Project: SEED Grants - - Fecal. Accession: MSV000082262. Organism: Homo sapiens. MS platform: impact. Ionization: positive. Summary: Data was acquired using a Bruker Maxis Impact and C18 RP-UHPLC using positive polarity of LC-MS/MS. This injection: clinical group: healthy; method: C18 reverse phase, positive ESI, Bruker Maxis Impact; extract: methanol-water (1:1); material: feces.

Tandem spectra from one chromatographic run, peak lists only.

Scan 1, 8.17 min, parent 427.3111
121.102 6
135.120 6
203.185 5
425.297 37
425.340 16
427.315 100

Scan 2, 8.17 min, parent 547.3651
233.084 2
233.116 2
263.167 2
283.263 2
335.262 3
337.114 21
338.118 6
471.382 4
544.384 6
545.276 3
545.415 100

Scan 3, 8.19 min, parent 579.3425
152.999 10
180.993 44
199.004 9
216.995 11
219.010 10
235.005 38
237.057 11
244.990 19
263.001 100
264.005 10
319.065 15
449.204 6
577.388 8
577.417 8

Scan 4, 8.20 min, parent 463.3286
107.085 2
149.138 2
165.093 5
384.323 2
460.315 3
460.363 2
461.334 34
463.328 100

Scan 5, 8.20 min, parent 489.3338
175.114 4
240.923 8
451.334 5
471.359 9
486.361 33
487.308 26
487.371 100
489.333 35

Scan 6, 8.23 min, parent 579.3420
152.998 8
162.983 6
180.993 47
199.005 11
216.994 8
219.010 9
235.005 37
237.058 9
244.990 21
263.001 100
264.005 11
319.065 16
449.203 7
577.419 5

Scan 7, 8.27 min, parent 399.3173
156.142 5
397.301 19
397.336 7
399.317 100

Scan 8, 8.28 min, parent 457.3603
133.107 5
135.117 4
169.019 5
455.354 12
457.359 100

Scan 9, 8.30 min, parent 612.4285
115.088 1
117.091 1
175.137 1
267.161 1
269.143 2
315.103 1
317.178 5
337.105 1
389.171 1
561.261 1
609.423 4
609.922 3
610.431 3
612.429 100

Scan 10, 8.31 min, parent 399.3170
137.062 5
381.324 4
397.303 20
399.317 100

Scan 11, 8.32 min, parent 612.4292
115.090 1
259.040 1
269.141 1
283.271 1
315.105 2
317.180 4
389.178 1
389.258 1
609.422 6
609.864 2
609.921 2
610.359 1
610.424 2
612.428 100

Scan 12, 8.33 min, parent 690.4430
89.061 3
133.087 4
144.080 3
177.115 3
184.077 5
311.301 30
312.303 8
337.115 3
686.945 3
687.464 13
687.507 11
688.452 5
688.506 5
690.439 100

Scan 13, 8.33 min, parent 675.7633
133.087 2
144.080 3
177.116 3
311.302 24
312.304 6
337.112 16
365.143 31
366.150 3
672.452 14
672.950 9
673.455 13
673.499 11
673.954 3
675.764 100

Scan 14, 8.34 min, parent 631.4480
305.160 3
311.300 2
333.179 2
334.180 1
335.226 3
589.367 2
628.427 9
628.867 3
628.905 2
629.421 20
629.472 30
631.450 100

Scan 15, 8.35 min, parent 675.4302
89.060 3
133.088 4
144.080 3
311.300 27
312.305 6
337.114 12
365.143 29
366.143 3
377.223 3
672.455 15
672.950 9
673.451 12
673.497 16
675.431 100

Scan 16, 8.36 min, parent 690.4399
89.062 3
133.087 6
144.081 3
177.117 3
184.076 2
311.301 25
312.303 6
646.081 3
646.412 3
646.744 3
687.491 9
688.455 4
688.508 4
690.441 100

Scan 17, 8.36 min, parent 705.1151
133.088 4
184.076 100
185.081 5
311.301 13
312.304 4
365.143 18
366.146 5
660.759 4
661.421 2
701.497 9
702.497 8
703.453 9
703.506 12
705.116 62

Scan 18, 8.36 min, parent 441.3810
93.073 7
107.088 11
121.104 9
133.105 7
135.123 9
161.135 10
173.134 7
175.154 9
189.167 8
201.167 9
205.198 7
405.360 9
423.376 10
439.330 100

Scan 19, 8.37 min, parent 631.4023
89.060 2
133.087 4
177.118 2
311.302 21
312.305 5
333.182 2
377.226 1
613.356 1
628.423 13
628.924 8
629.422 8
629.464 9
629.720 1
631.403 100

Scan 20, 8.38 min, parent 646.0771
89.060 4
133.088 4
166.095 3
177.116 3
311.300 21
312.305 5
337.111 20
612.432 6
612.925 4
620.911 2
643.452 7
644.064 2
644.424 3
646.077 100

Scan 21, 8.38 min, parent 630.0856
133.088 16
144.081 10
166.093 9
177.115 8
283.269 8
311.259 7
311.302 100
312.306 26
333.177 8
377.224 7
627.443 41
627.932 13
628.354 7
628.426 81

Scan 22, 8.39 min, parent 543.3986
337.120 3
499.356 2
505.300 3
540.377 3
541.416 19
543.398 100

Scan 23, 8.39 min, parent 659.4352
89.061 8
133.088 17
166.091 8
177.113 15
311.254 8
311.301 100
312.305 20
375.210 6
377.223 15
616.722 10
617.062 11
656.443 10
656.473 11
657.468 62

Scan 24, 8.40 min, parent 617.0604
311.301 23
312.303 5
315.104 5
317.178 6
393.977 5
477.999 9
540.017 21
558.030 10
613.433 17
613.932 12
614.437 10
615.395 5
615.451 9
617.061 100

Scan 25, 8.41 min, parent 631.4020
89.063 2
133.088 4
144.079 4
177.115 2
311.300 20
312.305 4
377.224 2
421.247 1
627.942 2
628.425 15
628.926 10
629.423 11
629.465 12
631.403 100

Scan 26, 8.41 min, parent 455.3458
121.104 3
123.121 4
133.102 5
147.115 3
149.135 3
159.121 3
175.107 3
437.354 12
438.349 6
452.328 9
452.531 6
453.337 14
453.534 3
455.344 100

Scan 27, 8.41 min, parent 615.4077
133.089 1
166.094 1
177.116 1
269.144 1
311.302 10
312.306 2
315.103 1
317.178 4
611.921 2
612.316 2
612.428 100
612.930 72
613.433 40

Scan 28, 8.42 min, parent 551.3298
133.087 2
311.301 2
384.215 3
421.185 2
449.263 5
451.273 4
477.253 7
478.253 2
495.267 5
507.315 2
548.366 5
549.315 11
549.379 7
551.331 100

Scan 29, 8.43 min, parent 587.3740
89.061 2
133.088 3
177.115 2
311.301 23
312.304 5
334.246 2
348.266 1
558.029 2
584.399 12
584.895 6
585.406 7
585.443 8
585.704 2
587.374 100

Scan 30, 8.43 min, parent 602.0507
89.061 3
133.088 2
144.080 3
177.113 3
261.130 2
311.303 24
312.301 7
377.221 3
527.246 2
599.423 4
599.461 4
600.379 3
600.466 3
602.049 100

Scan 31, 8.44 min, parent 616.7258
133.088 4
311.302 19
312.304 5
317.177 3
393.979 3
476.003 3
477.999 5
540.016 13
558.025 4
612.931 4
613.434 22
613.930 5
614.441 7
616.725 100

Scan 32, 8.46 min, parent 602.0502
89.061 3
133.087 3
144.079 2
177.115 2
311.300 20
312.306 5
365.142 1
377.221 2
499.252 1
599.462 4
600.044 2
600.399 2
600.455 2
602.050 100

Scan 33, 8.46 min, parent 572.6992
89.062 3
144.080 3
261.115 3
311.301 27
312.304 6
337.114 8
365.142 3
377.224 3
406.223 3
540.365 3
569.336 3
569.414 20
570.422 8
572.698 100

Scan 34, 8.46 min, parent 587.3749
89.061 3
133.089 3
177.117 2
311.300 22
312.303 6
333.193 2
541.299 2
558.031 2
584.398 21
584.895 10
585.395 8
585.441 8
585.709 3
587.375 100

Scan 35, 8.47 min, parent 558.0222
89.062 4
217.109 3
311.302 22
312.304 6
347.262 4
519.308 5
554.390 3
554.884 13
555.394 11
555.433 10
556.011 6
556.363 7
556.440 4
558.023 100

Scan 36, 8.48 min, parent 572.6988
89.062 2
133.089 5
144.081 2
177.116 4
275.170 2
311.300 26
312.302 4
337.111 5
365.149 5
377.220 2
569.316 2
569.414 66
570.418 39
572.698 100

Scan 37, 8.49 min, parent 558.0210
89.062 4
217.108 6
261.149 5
311.302 30
312.307 5
347.265 8
384.217 4
515.315 4
554.883 10
555.379 8
555.427 17
556.019 3
556.427 5
558.023 100

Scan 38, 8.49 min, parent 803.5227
89.061 1
133.088 2
144.081 1
166.093 2
309.285 7
310.288 2
311.301 14
312.306 4
799.602 1
800.522 2
800.612 2
801.516 4
802.014 3
803.525 100

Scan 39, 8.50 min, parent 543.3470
133.087 7
233.077 5
311.298 14
335.265 5
337.109 6
540.369 73
540.809 4
540.872 47
541.374 28
541.416 55
543.347 100

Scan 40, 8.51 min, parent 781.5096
89.062 1
133.088 3
144.080 2
166.094 2
177.115 1
309.285 7
310.287 1
311.301 15
312.306 4
377.223 1
778.539 1
779.497 4
779.996 3
781.511 100

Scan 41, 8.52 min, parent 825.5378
89.061 2
133.088 3
144.079 2
166.093 2
177.116 2
307.223 1
309.286 5
311.301 14
312.304 3
329.239 1
823.063 1
823.533 3
824.032 2
825.538 100

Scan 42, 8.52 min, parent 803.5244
89.061 2
133.088 3
177.114 2
309.286 7
311.300 14
312.304 4
329.236 1
799.604 1
800.500 1
800.609 2
801.514 4
801.618 1
802.011 2
803.525 100

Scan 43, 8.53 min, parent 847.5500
133.089 8
309.283 14
311.299 14
666.651 7
814.521 6
814.775 10
815.027 10
815.278 7
843.635 14
844.528 8
844.633 13
845.542 15
846.036 9
847.550 100

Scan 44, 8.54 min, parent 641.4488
117.092 1
233.177 1
305.165 1
309.289 1
337.112 1
638.423 1
638.816 1
639.008 1
639.446 4
641.450 100

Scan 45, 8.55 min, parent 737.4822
89.061 1
133.088 2
177.116 1
309.285 5
310.291 1
311.301 12
312.304 3
337.113 1
433.243 1
734.483 1
734.536 2
735.478 3
735.972 2
737.483 100

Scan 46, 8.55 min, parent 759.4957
89.062 2
133.089 2
144.080 1
177.116 1
309.286 6
310.286 1
311.300 13
312.305 3
756.448 2
756.585 2
756.996 1
757.494 3
757.984 4
759.497 100

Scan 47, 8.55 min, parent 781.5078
89.060 1
133.087 2
166.093 1
177.116 1
307.224 1
309.285 5
310.290 1
311.300 13
312.305 2
329.237 1
351.253 1
779.499 3
779.995 3
781.510 100

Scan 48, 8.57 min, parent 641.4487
117.094 1
175.137 1
305.166 1
309.286 1
337.112 1
389.261 1
563.388 1
638.425 1
638.615 1
638.914 1
639.210 1
639.433 1
639.471 1
641.449 100

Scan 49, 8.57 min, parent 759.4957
89.061 1
133.089 2
144.080 2
166.093 1
177.114 1
309.286 5
310.285 1
311.301 12
312.302 3
756.576 1
757.491 3
757.570 1
757.986 3
759.496 100

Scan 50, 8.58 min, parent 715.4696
89.061 1
133.088 1
177.116 2
306.286 4
309.284 2
311.301 15
312.303 4
712.259 1
712.464 2
712.554 3
712.976 1
713.465 6
713.956 2
715.469 100

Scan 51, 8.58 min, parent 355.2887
184.085 4
355.289 100

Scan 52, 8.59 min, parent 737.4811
89.062 2
133.087 2
144.078 1
177.115 1
309.286 5
310.290 1
311.301 12
312.304 4
433.242 1
734.455 1
734.532 1
735.470 3
735.968 2
737.483 100

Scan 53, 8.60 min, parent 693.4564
128.149 1
133.087 1
309.286 9
310.288 2
311.300 14
312.304 2
337.110 1
421.246 1
552.539 1
690.457 3
691.449 4
691.838 1
691.946 1
693.456 100

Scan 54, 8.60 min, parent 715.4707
89.061 1
133.089 2
144.080 1
177.117 1
188.109 1
306.287 2
309.285 2
311.300 11
312.303 3
712.447 1
712.557 2
713.466 4
713.951 2
715.470 100

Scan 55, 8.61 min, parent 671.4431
144.079 2
149.062 1
177.117 1
311.300 13
312.303 3
529.373 1
641.452 4
641.947 2
642.447 1
656.415 1
668.455 2
669.444 5
669.931 1
671.442 100

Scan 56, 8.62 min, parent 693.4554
89.063 1
133.088 2
144.080 1
166.094 1
177.116 1
309.287 2
311.301 13
312.303 3
527.361 1
657.383 1
690.457 2
691.457 3
691.951 1
693.455 100

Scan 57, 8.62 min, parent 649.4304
133.088 2
309.286 10
310.287 1
311.300 13
312.300 3
337.050 2
337.111 59
338.116 9
339.119 2
646.435 3
646.938 2
647.433 7
647.814 2
649.428 100

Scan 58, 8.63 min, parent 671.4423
89.061 2
144.079 1
311.301 10
312.306 2
641.447 4
641.948 3
642.464 1
649.431 1
668.455 3
668.536 2
668.931 1
669.436 5
669.932 1
671.443 100

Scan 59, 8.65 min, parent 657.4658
305.172 1
309.283 1
311.300 2
312.308 1
627.409 3
627.913 1
628.420 1
653.451 1
653.951 2
654.446 2
654.946 1
655.378 1
655.461 2
657.467 100

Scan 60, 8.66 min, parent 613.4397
115.089 2
309.287 1
310.288 1
311.298 2
315.162 1
317.176 4
351.313 1
609.916 1
610.344 2
610.423 2
611.345 1
611.423 3
611.549 1
613.440 100
